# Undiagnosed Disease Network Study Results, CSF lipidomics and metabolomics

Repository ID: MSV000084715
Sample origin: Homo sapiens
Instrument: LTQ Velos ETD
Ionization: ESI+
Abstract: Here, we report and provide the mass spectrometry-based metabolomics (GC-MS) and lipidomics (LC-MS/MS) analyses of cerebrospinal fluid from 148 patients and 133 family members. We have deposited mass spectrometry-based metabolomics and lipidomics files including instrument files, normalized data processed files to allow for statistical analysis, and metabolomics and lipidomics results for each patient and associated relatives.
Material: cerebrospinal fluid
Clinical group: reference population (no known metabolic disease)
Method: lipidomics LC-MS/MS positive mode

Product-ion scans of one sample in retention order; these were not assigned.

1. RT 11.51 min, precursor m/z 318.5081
Mass  norm. int.
301.2496  654
300.2922  999
271.8382  585
250.0992  207
236.2195  185
222.7481  163
110.1447  649
93.1143  169

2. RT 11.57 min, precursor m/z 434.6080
Mass  norm. int.
324.2290  23
135.1369  18
134.1338  999
133.1277  23
116.1009  22
98.9841  10

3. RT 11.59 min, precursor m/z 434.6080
Mass  norm. int.
425.9450  15
418.1295  24
417.2515  361
399.3365  60
398.2560  200
397.2879  151
393.4436  17
392.3150  23
391.4543  30
390.2491  17
389.3182  27
376.9865  28
375.0707  56
374.3319  16
349.2330  15
347.2343  19
346.0544  19
324.9373  22
323.1037  40
322.2968  15
321.2255  19
320.3721  18
309.3007  16
294.2775  15
290.2220  18
279.2943  19
277.1374  18
276.1808  15
275.2784  24
255.2231  15
212.8608  20
211.0983  16
169.0355  147
135.1519  25
134.0906  999
133.1070  31

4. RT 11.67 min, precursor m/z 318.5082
Mass  norm. int.
301.1965  224
300.2596  735
299.2077  66
275.2231  74
263.0504  72
260.0175  53
232.9079  89
175.1404  280
169.1342  62
163.1168  66
157.1681  71
143.1810  262
127.1622  819
123.1640  74
117.1490  68
108.0843  206
95.1201  999

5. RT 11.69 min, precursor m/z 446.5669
Mass  norm. int.
148.1133  12
147.1130  999
146.0925  26
128.0823  132
105.0712  55
104.1404  86

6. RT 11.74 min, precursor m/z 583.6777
Mass  norm. int.
566.3831  563
565.2928  979
553.4292  120
551.8295  98
547.4160  238
540.2464  74
538.6251  81
526.3422  94
525.4681  999
524.5348  360
523.3678  309
521.4036  122
520.4420  110
509.2627  96
507.4114  101
499.1371  132
498.3247  166
497.3534  211
495.4181  127
493.5743  176
491.4384  79
485.2500  116
479.3243  100
453.2674  109
446.5201  77
433.5160  168
411.3000  92
395.3794  98
381.1688  102
365.2791  70
323.2448  108
311.2983  73
309.2556  131
224.8500  117
219.2390  212
211.1580  105

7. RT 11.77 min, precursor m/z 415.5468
Mass  norm. int.
302.2577  11
116.0213  14
115.0204  999

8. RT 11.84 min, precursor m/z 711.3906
Mass  norm. int.
702.9150  13
693.3905  35
675.2309  14
667.6011  22
654.1197  17
653.2910  999
651.2247  56
625.7765  24
623.3482  11
505.2624  37
410.3899  13
393.0039  16
209.1464  11

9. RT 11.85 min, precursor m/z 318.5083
Mass  norm. int.
302.1259  37
301.1952  465
296.7159  106
275.3072  110
258.8771  50
239.3032  52
223.2720  255
219.2743  57
217.2577  42
201.2211  42
191.1676  210
189.1172  56
183.1609  36
165.1437  49
157.0805  181
155.0839  59
147.1861  37
137.0637  38
133.1290  48
128.0938  41
126.1533  80
125.1361  113
108.1392  193
97.0860  57
95.1010  999
81.1140  44
80.0944  36

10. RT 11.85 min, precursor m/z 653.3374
Mass  norm. int.
653.3374  999
635.3293  6
621.3118  16
597.2749  576
541.2126  125
485.1494  9
447.1708  30
391.1087  10
369.1836  25
367.2039  94
353.1884  12
339.1725  28
337.1936  61
313.1206  37
311.1412  92
297.1257  23
295.1104  13
293.1311  9
283.1099  156
281.1308  49
255.0784  17
239.0474  9
231.0785  8
229.0993  35
227.0473  43
225.0679  10
175.0155  7
173.0365  11
161.0366  7

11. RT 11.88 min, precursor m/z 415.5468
Mass  norm. int.
116.0204  17
115.0376  999

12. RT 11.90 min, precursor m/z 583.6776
Mass  norm. int.
577.9318  123
567.3457  133
566.3914  391
565.3240  999
558.3242  305
551.5231  413
549.3445  230
548.2720  187
539.1701  455
525.6377  527
524.6545  373
523.6426  518
509.3356  168
502.3424  186
498.7086  206
497.8274  392
496.1915  135
494.2620  194
483.5479  180
465.2498  132
463.4255  133
453.1572  259
451.2311  183
433.4832  133
397.2648  146
379.4012  178
365.1891  135
342.6773  176
339.2623  241
325.3136  190
323.1508  183
319.3976  140
297.2441  146
281.2025  129
263.1305  123
219.1950  354

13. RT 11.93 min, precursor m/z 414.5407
Mass  norm. int.
302.2273  14
301.1917  23
115.0605  999
114.0764  40

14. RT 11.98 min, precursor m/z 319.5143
Mass  norm. int.
302.2628  24
301.2898  999
263.2797  60
261.2128  16
249.2665  56
235.2458  66
231.1028  17
219.1528  36
217.2509  35
203.2275  23
189.2139  35
177.2245  45
165.2092  55
151.1083  78
139.1664  16
137.0582  77
133.1294  23
123.0962  116
121.1476  54
119.1154  19
109.0850  143
95.0957  160
81.0923  97
79.0571  12

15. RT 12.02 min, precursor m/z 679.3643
Mass  norm. int.
662.5562  999
661.2885  115
643.3171  155
621.2758  106
620.0085  135
619.0002  322
586.7862  145
575.2363  63
549.5831  32
539.3023  133
519.5025  238
471.2597  128
457.4858  125
453.2692  35
435.4511  41
433.5296  106
427.0591  55
418.3561  72
396.3572  41
393.2256  83
364.3735  84
345.3430  120
343.3477  81
299.7621  31
281.3527  98
255.1855  61

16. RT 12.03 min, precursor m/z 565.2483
Mass  norm. int.
509.8159  23
509.1479  999
453.1288  65
335.1641  176
279.0707  56
271.1748  100
243.1917  13
241.1870  42
215.1773  40
159.1302  11

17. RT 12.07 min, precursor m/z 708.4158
Mass  norm. int.
699.3263  275
691.3988  232
690.4152  289
678.1816  96
673.3608  166
669.0633  83
665.0766  74
655.0407  110
651.2927  78
650.4038  78
648.3522  133
645.5853  132
641.3546  161
636.4120  103
626.1197  68
623.2145  159
622.4552  198
621.3534  999
588.4474  149
584.4650  134
578.2238  90
577.2487  90
565.2239  107
564.3120  100
556.8741  81
550.2234  57
518.2297  124
498.3311  63
453.4913  120
450.6868  83
418.2798  141
377.9057  70
318.2708  70
285.0898  60
245.1271  68
183.0407  56

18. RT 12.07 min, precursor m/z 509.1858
Mass  norm. int.
460.1211  21
453.1355  999
397.0800  46
297.1354  18
279.0975  83
241.0484  13
223.0598  126

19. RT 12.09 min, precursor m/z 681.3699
Mass  norm. int.
673.2462  72
664.6728  16
663.0976  54
653.6995  22
651.0293  26
644.1879  20
639.4953  87
625.4678  42
623.8455  19
623.0163  36
622.3541  999
621.4064  524
619.4841  13
617.5491  50
604.8660  16
596.4673  33
595.6665  40
587.3690  34
543.7596  33
509.4328  16
505.2532  21
493.3212  17
477.3752  19
442.9216  17
437.4513  18
431.1989  17
423.2027  16
407.1700  24
397.2990  18
381.4052  18
362.0130  17
353.7226  20
293.1187  16
229.8073  21
221.1982  16
209.0840  20

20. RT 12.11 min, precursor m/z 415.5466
Mass  norm. int.
415.5476  145
116.0388  14
115.0702  999

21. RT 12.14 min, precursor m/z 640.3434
Mass  norm. int.
624.2587  10
623.3542  999
621.8873  12
615.7980  23
605.5486  23
584.3864  50
583.2924  21
582.6329  12
555.2109  25
511.1602  18
434.0904  13
433.1745  40
309.3512  12
221.0495  11

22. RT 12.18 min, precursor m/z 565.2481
Mass  norm. int.
510.1291  11
509.2054  999
453.1811  75
335.2018  175
279.1335  50
271.2344  105
243.2278  14
241.2099  41
223.0564  14
215.1276  42
159.1163  14

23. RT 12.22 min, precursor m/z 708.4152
Mass  norm. int.
708.4084  999
691.6961  229
690.8802  264
690.0201  161
677.7300  138
672.1913  80
670.5341  66
663.6095  149
659.8932  84
652.3982  114
650.2269  127
649.1140  159
648.4108  427
634.4351  90
623.5751  140
622.5267  374
621.4213  197
598.3605  61
591.9017  144
590.2690  62
579.1644  91
578.4158  187
577.3356  61
563.4497  80
557.5091  74
549.1270  87
523.4803  94
507.2842  76
506.2398  85
483.5153  97
462.4114  91
451.5278  62
421.3276  71
386.4665  76
193.1480  140
139.0797  65

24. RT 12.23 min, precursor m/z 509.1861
Mass  norm. int.
491.3086  12
460.1283  92
453.0988  999
449.1877  10
396.9886  40
297.1255  19
279.0625  88
241.1767  11
238.1141  13
237.0313  12
223.0335  141

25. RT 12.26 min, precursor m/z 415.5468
Mass  norm. int.
397.2907  10
116.0445  16
115.0472  999

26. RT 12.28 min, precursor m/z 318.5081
Mass  norm. int.
301.1919  999
300.1237  322
290.0552  128
286.1560  102
263.1301  234
261.1560  377
258.1849  104
255.8598  192
234.1696  95
233.1763  102
203.1354  78
176.1284  150
172.2017  82
169.1365  199
157.0958  321
147.0081  98
121.1458  96
109.0762  289
106.1343  108
101.0949  120
99.1216  409
97.0514  96
92.1272  140
78.0180  117

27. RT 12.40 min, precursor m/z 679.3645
Mass  norm. int.
662.5842  999
661.6072  744
660.9210  246
649.1035  49
643.3894  98
641.1873  82
637.3318  56
635.2410  58
623.4032  65
621.2441  319
619.2677  187
618.4344  101
610.6287  39
607.0981  48
605.2134  44
597.4429  73
596.7640  51
595.2655  57
594.3256  47
593.6752  71
591.3384  120
589.6324  41
578.3981  49
571.5428  41
561.2931  42
549.3970  82
548.7761  43
519.3209  45
491.2701  44
475.3292  45
468.3536  47
417.3089  50
395.2384  43
360.8871  43
343.3138  39
291.2119  59

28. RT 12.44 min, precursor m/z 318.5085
Mass  norm. int.
301.2490  999
300.2255  268
276.2436  136
275.1878  161
259.0782  225
258.0183  148
232.1994  117
217.0659  236
177.2210  148
172.1774  119
167.1691  157
162.9808  209
157.1633  885
133.0040  200
108.1285  123
106.1228  180

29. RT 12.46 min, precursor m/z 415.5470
Mass  norm. int.
397.3042  26
356.9395  18
116.0426  13
115.0666  999

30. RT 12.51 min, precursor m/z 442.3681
Mass  norm. int.
433.6871  52
425.2900  416
424.3637  999
414.1215  35
410.4536  44
407.1462  37
406.4044  159
399.4199  171
396.7048  37
385.1842  146
384.1902  65
383.1224  207
382.2973  236
378.8724  31
369.2967  395
368.6643  128
367.2935  49
358.2033  51
357.2190  280
354.2959  40
329.2225  84
316.3711  35
315.2793  32
313.1232  363
312.2022  76
311.2277  69
309.2944  49
306.3545  38
295.1568  43
286.1774  37
257.0923  47
228.9997  31
219.1693  35
176.2011  43
175.1945  40
122.1436  35

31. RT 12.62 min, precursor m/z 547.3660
Mass  norm. int.
525.1603  42
482.2708  46
328.2647  51
273.0191  46
237.2239  46
227.2124  351
210.1855  999
193.1633  51
135.1175  71
114.8834  36

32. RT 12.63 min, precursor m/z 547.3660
Mass  norm. int.
538.8330  111
531.2154  31
530.4068  999
529.3043  645
528.3369  43
517.2964  36
513.0809  33
512.2204  55
510.9163  70
503.1864  48
501.5078  28
489.0753  188
487.2734  151
485.3057  29
473.3008  52
471.3660  45
465.0854  44
461.5616  50
443.2778  34
432.7382  30
431.1710  31
429.1062  38
427.2646  33
417.2805  73
413.3630  57
405.1948  36
339.2184  51
329.1778  90
324.8817  29
311.1837  60
309.3766  37
237.2238  36
229.0218  41
227.2713  148
210.1387  555
151.1906  37

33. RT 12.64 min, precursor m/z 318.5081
Mass  norm. int.
301.1662  305
300.3629  428
292.0783  52
289.9995  60
277.9647  84
276.0760  114
261.1364  112
259.1895  114
243.1000  67
232.2374  62
229.2857  70
218.2025  62
215.1479  72
203.0321  71
192.7666  50
156.9538  432
124.1495  129
123.1419  84
121.1559  88
115.0390  109
112.1242  204
109.0892  157
106.1208  103
97.0841  121
95.1105  999

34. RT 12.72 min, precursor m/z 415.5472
Mass  norm. int.
398.3412  20
397.3024  37
357.2670  23
355.2486  22
327.1859  20
119.1579  26
116.0433  16
115.0712  999

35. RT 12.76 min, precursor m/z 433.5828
Mass  norm. int.
424.9435  14
416.2463  81
415.3985  230
402.3811  47
397.2787  38
396.4450  12
395.2615  32
377.1738  351
375.2397  23
372.9156  196
361.3552  11
360.2877  11
359.3223  455
358.3328  62
349.3195  12
345.1598  15
322.9144  26
322.1698  11
321.0290  24
307.2166  18
293.2320  13
291.3261  12
289.2469  44
275.1346  34
149.1333  16
134.0807  26
133.0932  999
127.0749  26
99.1202  13

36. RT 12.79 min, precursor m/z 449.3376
Mass  norm. int.
433.1599  47
432.2324  251
431.2398  999
421.3276  53
417.3638  43
414.1547  57
413.2745  172
407.4073  46
405.6861  39
404.8651  133
403.2643  75
393.2329  76
391.1039  184
389.9637  45
389.0797  240
387.2342  85
386.0312  43
363.9089  62
361.2869  64
357.2664  48
329.2217  92
309.2379  63
307.3639  47
291.1055  199
290.2123  141
289.1725  85
275.1437  50
191.1737  43
168.9709  373
163.1163  40
149.0733  40
143.0598  96
142.1174  162
141.1100  136
109.1096  51
99.1310  50

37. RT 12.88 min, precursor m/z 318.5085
Mass  norm. int.
301.1389  999
283.0064  138
275.3067  109
273.9633  129
259.0052  90
258.0751  182
231.1845  70
223.1858  338
205.1402  121
198.1341  120
181.2327  77
157.0797  382
143.0758  185
127.1635  270
115.1375  73
99.0193  188
90.1110  94
79.1126  116

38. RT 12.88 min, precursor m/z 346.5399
Mass  norm. int.
346.9567  263
346.9386  413
346.8590  386
346.8410  550
346.8194  385
346.8018  584
346.7815  531
346.7618  556
346.7427  659
346.7229  692
346.7031  736
346.6845  952
346.6638  878
346.4305  999
346.4110  899
346.3922  897
346.3713  687
346.3535  747
346.3297  550
346.3150  966
346.2764  560
346.2551  451
346.2359  442
346.2146  342
346.1985  507
346.1604  506
346.1382  325
346.1180  265
346.0997  293
346.0803  275
346.0598  247
346.0413  277
346.0222  322
345.9855  332
345.9433  225
345.9260  272

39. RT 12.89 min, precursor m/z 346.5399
Mass  norm. int.
337.7791  105
330.1140  48
329.1142  999
328.2086  374
318.2825  64
311.1614  162
304.9947  47
302.8148  47
301.1962  54
291.1235  311
289.1718  79
287.7363  49
285.9755  159
283.1496  74
261.1594  68
260.1318  71
248.2581  53
244.2292  37
241.1330  50
235.0313  49
233.7683  53
230.0821  41
227.1955  29
225.1082  32
224.1880  35
208.2410  34
207.0010  33
205.1360  34
185.1121  46
164.0955  30
157.0509  40
150.1835  33
149.0635  28
123.1003  64
113.1185  39
99.1212  31

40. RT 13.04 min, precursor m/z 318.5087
Mass  norm. int.
316.3737  178
301.1817  729
300.0464  483
290.2746  103
282.1264  93
274.1259  64
263.2320  142
260.1154  105
259.0779  143
255.1998  146
243.1722  114
240.2205  82
224.9268  93
222.2158  80
213.1348  59
207.2292  274
171.1302  56
169.2080  149
166.2095  61
157.1217  300
155.9809  74
127.9822  77
127.1440  655
115.1228  81
111.1178  999
109.0986  108
108.1434  116
98.9361  212
